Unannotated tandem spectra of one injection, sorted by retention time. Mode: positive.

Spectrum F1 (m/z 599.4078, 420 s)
m/z = 313.2160, 301.2165, 299.2037, 285.1863, 273.1841, 263.1783, 247.1638, 246.1611, 233.1494, 223.1491, 221.1505, 211.1473, 209.1323, 197.1330, 179.1440, 169.1027, 157.1023, 145.1027, 143.0879, 139.1109, 133.1004, 131.0866, 121.0997, 119.0850, 109.1015, 107.0854, 105.0710, 97.0636
relative abundance = 616, 405, 885, 436, 499, 538, 503, 484, 425, 479, 1000, 473, 675, 478, 494, 412, 873, 794, 430, 565, 544, 400, 405, 763, 417, 467, 413, 421

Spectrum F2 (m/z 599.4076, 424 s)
m/z = 325.2148, 313.2169, 300.2018, 299.2010, 287.1973, 286.1932, 285.1871, 223.1481, 221.1526, 209.1323, 203.1445, 199.1461, 195.1203, 179.1424, 171.1179, 169.1019, 165.0910, 159.1137, 157.1030, 145.1011, 143.0845, 131.0870, 121.1009, 119.0859, 109.1011, 107.0864, 105.0700, 93.0695
relative abundance = 214, 227, 195, 511, 257, 218, 271, 325, 1000, 336, 220, 236, 210, 213, 183, 186, 274, 300, 226, 498, 186, 172, 185, 228, 506, 359, 307, 227

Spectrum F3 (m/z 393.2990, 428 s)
m/z = 393.2971, 391.2862, 390.2993, 350.2988, 253.1439, 241.1946, 219.1319, 207.1125, 178.0902, 177.0907, 147.1032, 143.0872, 133.0993, 119.0577
relative abundance = 1000, 21, 19, 20, 30, 30, 67, 39, 19, 198, 24, 42, 24, 36

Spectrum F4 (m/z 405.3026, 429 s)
m/z = 283.2596, 206.1249, 205.1255, 187.1268, 164.1171, 163.1121, 162.0949, 161.1036, 159.1266, 157.1019, 151.0800, 148.0890, 147.0901, 146.0956, 145.1021, 143.0856, 137.0599, 135.1186, 133.1035, 124.0802, 121.1004, 119.0858, 107.0827, 105.0707, 93.0696
relative abundance = 52, 78, 175, 66, 78, 1000, 130, 85, 85, 106, 64, 87, 76, 111, 182, 78, 83, 182, 107, 47, 43, 80, 57, 106, 94

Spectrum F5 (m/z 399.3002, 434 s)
m/z = 399.3055, 312.2942, 311.2953, 197.1140, 179.1053, 162.1022, 161.0986, 145.0921, 140.0908, 139.0880, 135.1199, 134.1029, 133.1008, 122.0787, 121.0770, 109.0764, 107.0849, 105.0711, 93.0625
relative abundance = 24, 39, 63, 22, 94, 35, 86, 23, 52, 434, 21, 40, 93, 102, 1000, 82, 130, 53, 34

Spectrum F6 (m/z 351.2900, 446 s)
m/z = 351.2893, 334.2919, 333.2804, 306.2871, 305.2884, 281.2100, 93.0637
relative abundance = 1000, 96, 195, 47, 156, 48, 56

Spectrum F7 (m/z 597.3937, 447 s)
m/z = 365.2474, 313.2135, 300.2101, 299.2001, 287.2003, 286.1907, 285.1855, 237.1616, 235.1487, 223.1495, 221.1524, 219.1365, 209.1332, 203.1438, 197.1330, 183.1160, 165.0913, 159.1141, 157.1016, 145.1001, 143.0862, 135.0834, 133.0996, 131.0872, 119.0851, 109.1011, 107.0854, 105.0688
relative abundance = 295, 254, 249, 373, 337, 315, 240, 251, 244, 355, 1000, 228, 450, 326, 415, 272, 568, 263, 403, 507, 267, 238, 260, 238, 466, 399, 270, 365

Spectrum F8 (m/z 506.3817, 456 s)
m/z = 280.1809, 279.1790, 278.1765, 222.1157, 194.1164, 168.0677, 140.0712
relative abundance = 23, 154, 1000, 138, 22, 95, 22

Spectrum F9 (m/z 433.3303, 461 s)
m/z = 206.1221, 205.1241, 187.1150, 172.0951, 167.0747, 164.1155, 163.1127, 161.0983, 159.1176, 157.1003, 151.0753, 149.0581, 148.0917, 147.0825, 145.1013, 144.0914, 143.0861, 137.0595, 135.1166, 133.0989, 131.0836, 121.1003, 119.0857, 117.0721, 109.0718, 107.0845, 105.0700, 93.0698
relative abundance = 33, 199, 33, 29, 58, 71, 1000, 99, 156, 29, 46, 23, 36, 90, 276, 51, 54, 225, 123, 58, 38, 105, 81, 50, 23, 104, 94, 32

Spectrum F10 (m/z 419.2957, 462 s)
m/z = 220.1446, 219.1394, 201.1301, 191.1439, 179.1053, 175.1406, 173.1328, 163.0827, 161.0965, 159.1161, 158.1106, 157.1023, 151.0768, 147.0819, 145.0983, 144.0955, 143.0850, 137.0597, 135.1091, 134.1039, 133.1001, 131.0856, 121.1027, 119.0822, 117.0727, 109.0942, 107.0845, 105.0675
relative abundance = 78, 1000, 39, 50, 42, 30, 77, 38, 59, 139, 30, 42, 39, 27, 88, 51, 33, 32, 29, 30, 116, 83, 58, 54, 34, 32, 128, 73

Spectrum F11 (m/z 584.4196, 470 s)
m/z = 299.1996, 286.1944, 285.1950, 225.1639, 223.1503, 221.1444, 211.1477, 209.1327, 197.1338, 195.1193, 185.1315, 183.1176, 181.1060, 171.1177, 169.1024, 160.0913, 159.1156, 157.1019, 145.1009, 143.0856, 133.1010, 131.0862, 121.1013, 119.0864, 109.1008, 107.0859, 105.0697, 93.0694
relative abundance = 374, 353, 285, 288, 473, 287, 560, 462, 702, 458, 299, 404, 291, 394, 363, 685, 602, 679, 913, 347, 567, 416, 376, 1000, 304, 561, 597, 278

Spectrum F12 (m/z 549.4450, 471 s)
m/z = 275.1746, 249.1679, 235.1517, 225.1621, 223.1491, 211.1443, 209.1317, 207.1204, 199.1486, 197.1308, 196.1234, 183.1170, 173.1327, 171.1167, 159.1176, 157.1006, 151.1119, 145.1007, 135.1162, 133.1023, 131.0846, 121.1010, 119.0855, 109.0985, 107.0861, 105.0697, 95.0831, 91.0529
relative abundance = 206, 226, 287, 229, 226, 254, 347, 282, 250, 297, 267, 361, 455, 245, 395, 460, 293, 1000, 312, 771, 453, 321, 790, 216, 489, 483, 258, 314

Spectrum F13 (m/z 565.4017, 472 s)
m/z = 275.1805, 261.1677, 237.1664, 225.1664, 223.1487, 221.1324, 211.1498, 209.1344, 197.1339, 196.1247, 195.1174, 193.1017, 185.1323, 183.1177, 181.1032, 173.1331, 171.1179, 169.1043, 159.1162, 157.1020, 145.1013, 143.0853, 133.1015, 131.0869, 119.0868, 107.0840, 105.0696, 91.0527
relative abundance = 291, 386, 305, 368, 570, 411, 517, 840, 394, 313, 285, 301, 340, 487, 325, 368, 428, 353, 757, 776, 1000, 360, 645, 495, 954, 312, 780, 330

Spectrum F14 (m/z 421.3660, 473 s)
m/z = 419.3522, 311.2390, 237.1667, 225.1630, 211.1517, 209.1305, 207.1230, 197.1372, 195.1148, 193.1592, 175.1519, 168.0964, 159.1162, 157.1032, 153.0553, 147.1185, 145.1050, 143.0850, 135.1145, 133.1002, 121.0640, 119.0869, 109.1020, 108.0886, 107.0857, 105.0696, 99.0786, 93.0674
relative abundance = 488, 229, 200, 352, 176, 204, 209, 193, 224, 290, 202, 193, 310, 196, 615, 178, 314, 178, 743, 574, 182, 525, 813, 215, 1000, 492, 261, 202

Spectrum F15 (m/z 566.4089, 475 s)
m/z = 476.3625, 283.2077, 263.1795, 255.1772, 239.1769, 237.1644, 225.1631, 223.1492, 221.1335, 211.1503, 210.1396, 209.1333, 207.1203, 197.1346, 195.1180, 185.1333, 183.1178, 171.1189, 159.1171, 157.1019, 145.1019, 143.0867, 133.1018, 131.0863, 121.1015, 119.0861, 107.0859, 105.0686
relative abundance = 674, 386, 334, 317, 336, 311, 365, 465, 343, 604, 341, 735, 309, 721, 554, 323, 443, 555, 574, 599, 849, 500, 635, 401, 337, 1000, 357, 564

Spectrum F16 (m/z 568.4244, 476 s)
m/z = 476.3663, 235.1506, 223.1492, 221.1356, 211.1488, 209.1340, 199.1482, 197.1334, 195.1185, 194.1082, 185.1326, 183.1185, 173.1335, 171.1173, 169.1038, 159.1187, 157.1025, 156.0960, 145.1024, 143.0867, 133.1017, 131.0864, 121.1008, 119.0871, 107.0866, 105.0696, 95.0843, 91.0528
relative abundance = 378, 291, 478, 427, 430, 584, 285, 610, 458, 282, 361, 447, 297, 324, 477, 546, 738, 370, 904, 380, 660, 342, 337, 1000, 484, 454, 276, 275

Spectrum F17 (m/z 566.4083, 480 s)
m/z = 237.1634, 235.1501, 223.1484, 221.1329, 211.1478, 209.1329, 197.1330, 196.1252, 195.1169, 185.1325, 183.1180, 182.1102, 181.1028, 173.1344, 171.1177, 169.1001, 159.1149, 157.1021, 151.1118, 147.1166, 145.1015, 143.0870, 133.1010, 131.0851, 121.1000, 119.0862, 107.0857, 105.0693
relative abundance = 262, 270, 350, 261, 521, 395, 511, 262, 453, 399, 355, 265, 305, 298, 410, 263, 516, 726, 246, 639, 808, 361, 629, 332, 320, 1000, 428, 632

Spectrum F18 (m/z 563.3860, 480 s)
m/z = 251.1732, 225.1299, 222.1391, 211.1431, 209.1338, 207.1174, 201.1281, 197.1315, 195.1178, 189.1273, 183.1147, 173.1268, 171.1189, 159.1155, 157.1032, 151.1137, 149.0980, 147.1172, 145.1017, 143.0863, 133.1017, 131.0868, 121.0988, 119.0853, 107.0861, 105.0697, 95.0476, 91.0532
relative abundance = 281, 319, 294, 269, 366, 324, 369, 381, 235, 300, 237, 244, 323, 353, 494, 391, 343, 854, 605, 321, 859, 399, 344, 1000, 332, 520, 237, 255

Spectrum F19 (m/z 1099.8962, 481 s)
m/z = 757.6373, 740.6286, 739.6223, 721.6205, 506.4281, 505.4257, 488.4194, 487.4146, 470.4082, 469.4049, 451.3977, 254.2217, 253.2177, 251.2011, 236.2117, 235.2076, 233.1906, 217.1976, 161.1355, 153.1265, 147.1157, 135.1170, 133.1026, 123.1179, 121.1026, 109.1002, 107.0853, 95.0856
relative abundance = 68, 97, 176, 60, 140, 419, 329, 1000, 153, 542, 95, 105, 468, 126, 94, 684, 93, 355, 69, 77, 76, 161, 62, 109, 135, 113, 62, 78

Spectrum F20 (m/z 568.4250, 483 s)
m/z = 283.2057, 263.1821, 237.1634, 236.1534, 225.1611, 223.1466, 211.1505, 209.1349, 207.1215, 197.1335, 196.1232, 195.1190, 187.1475, 185.1312, 183.1160, 173.1329, 171.1191, 169.1026, 159.1155, 157.1013, 147.1136, 145.1030, 133.0989, 131.0864, 121.1022, 119.0842, 107.0873, 105.0687
relative abundance = 384, 382, 522, 364, 440, 387, 653, 791, 394, 958, 377, 460, 422, 422, 468, 584, 556, 504, 896, 765, 396, 1000, 709, 538, 480, 970, 500, 753

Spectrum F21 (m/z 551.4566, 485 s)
m/z = 516.4437, 515.4426, 498.4365, 497.4359, 267.2055, 263.2342, 245.2255, 235.2093, 235.1419, 211.1510, 197.1326, 183.1146, 173.1343, 161.1316, 157.1003, 147.1156, 145.1010, 135.1161, 133.0980, 131.0880, 123.1198, 121.1006, 119.0850, 109.1013, 107.0828, 105.0683, 95.0835, 91.0530
relative abundance = 500, 1000, 333, 545, 202, 561, 235, 344, 207, 213, 204, 198, 276, 230, 200, 387, 370, 300, 409, 261, 241, 443, 450, 348, 285, 539, 448, 296

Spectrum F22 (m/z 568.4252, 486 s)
m/z = 568.4292, 477.3687, 476.3642, 461.3401, 269.1921, 249.1637, 225.1620, 223.1479, 211.1479, 209.1322, 197.1331, 194.1098, 185.1308, 183.1165, 171.1173, 169.1000, 159.1172, 157.1024, 147.1122, 146.1077, 145.1019, 143.0855, 133.1019, 131.0846, 121.1016, 119.0871, 107.0838, 105.0680
relative abundance = 303, 295, 1000, 293, 319, 317, 353, 547, 550, 746, 758, 324, 513, 618, 486, 513, 508, 748, 332, 448, 745, 603, 928, 480, 310, 806, 465, 700

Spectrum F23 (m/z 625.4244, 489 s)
m/z = 623.0319, 622.0273, 558.0123, 541.0081, 540.0068, 477.9886, 476.9998, 475.9943, 457.9771, 415.9670, 414.9662, 413.9799, 351.9602, 350.9518, 335.2719, 331.9524, 311.9809, 292.9153, 289.9481, 274.9246, 269.9380, 267.2152, 247.9336, 246.9345, 204.9773, 187.1326, 185.9376, 159.1197
relative abundance = 365, 1000, 120, 82, 159, 175, 72, 112, 44, 78, 37, 70, 39, 56, 44, 68, 41, 46, 84, 40, 54, 37, 41, 36, 43, 44, 37, 35

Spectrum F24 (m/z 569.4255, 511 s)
m/z = 489.3636, 488.3662, 476.3672, 475.3588, 409.3148, 404.2986, 396.2953, 349.2599, 336.2456, 309.2217, 283.2130, 251.1719, 211.1439, 209.1348, 205.1601, 197.1313, 195.1183, 191.1454, 159.1185, 157.1063, 149.1026, 147.1190, 145.1020, 133.1020, 121.1024, 120.0910, 119.0867, 105.0696
relative abundance = 318, 1000, 272, 549, 276, 229, 237, 476, 449, 295, 344, 226, 478, 220, 549, 372, 348, 242, 382, 246, 274, 224, 468, 385, 246, 237, 256, 584

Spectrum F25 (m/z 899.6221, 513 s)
m/z = 899.6231, 459.2818, 305.2521
relative abundance = 1000, 44, 59

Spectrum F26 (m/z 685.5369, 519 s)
m/z = 423.3023, 351.2766, 337.2709, 335.2523, 333.2773, 332.2660, 331.2618, 330.2630, 303.2670, 290.2503, 179.1620, 135.0934, 105.0683
relative abundance = 239, 56, 299, 62, 52, 211, 1000, 56, 127, 91, 63, 67, 106

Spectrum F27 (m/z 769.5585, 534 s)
m/z = 769.5566, 766.5735, 374.2909, 233.1247, 207.1178, 109.0988, 95.0850
relative abundance = 1000, 45, 59, 81, 60, 62, 64

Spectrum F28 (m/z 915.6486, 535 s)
m/z = 915.6493, 823.1667, 637.4102, 307.2667, 305.2485
relative abundance = 1000, 18, 19, 24, 23

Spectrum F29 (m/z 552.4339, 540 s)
m/z = 461.3688, 460.3726, 404.3062, 251.1806, 225.1665, 224.1527, 223.1463, 211.1528, 209.1338, 199.1458, 197.1335, 185.1321, 183.1184, 173.1314, 171.1170, 169.1031, 159.1171, 157.1011, 147.1162, 145.1012, 143.0848, 133.1011, 131.0847, 121.0995, 119.0855, 109.1008, 105.0709, 95.0851
relative abundance = 249, 252, 372, 237, 217, 228, 250, 345, 586, 222, 467, 326, 441, 324, 481, 292, 286, 467, 341, 1000, 396, 417, 249, 313, 958, 262, 494, 280

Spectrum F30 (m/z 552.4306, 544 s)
m/z = 461.3719, 460.3671, 303.2104, 267.2067, 241.1961, 239.1825, 223.1479, 211.1464, 209.1314, 199.1487, 197.1345, 195.1167, 185.1343, 183.1155, 181.0990, 173.1269, 171.1162, 159.1164, 157.1014, 146.1065, 145.0998, 133.1002, 131.0845, 121.0992, 119.0850, 107.0838, 105.0704, 91.0510
relative abundance = 292, 772, 274, 318, 310, 389, 447, 560, 496, 273, 319, 363, 349, 364, 276, 281, 333, 599, 560, 304, 1000, 620, 350, 809, 806, 730, 533, 302

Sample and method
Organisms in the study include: Solanum lycopersicum, Capsicum annuum, Solanum umbelliferum
Mass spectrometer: micrOTOF-Q II
Preparation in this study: Tissue extracted in 2:2:1 ethyl acetate:methanol:water with bead beating, dried, resuspended in 9:1 methanol:water; Agilent 1290 UHPLC, C18 Kinetex column, Bruker QTOF ESI positive, DDA.
Sample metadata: extract: ethyl acetate:methanol:water 2:2:1; material: fruit
Project: 3D Nightshades MTQ
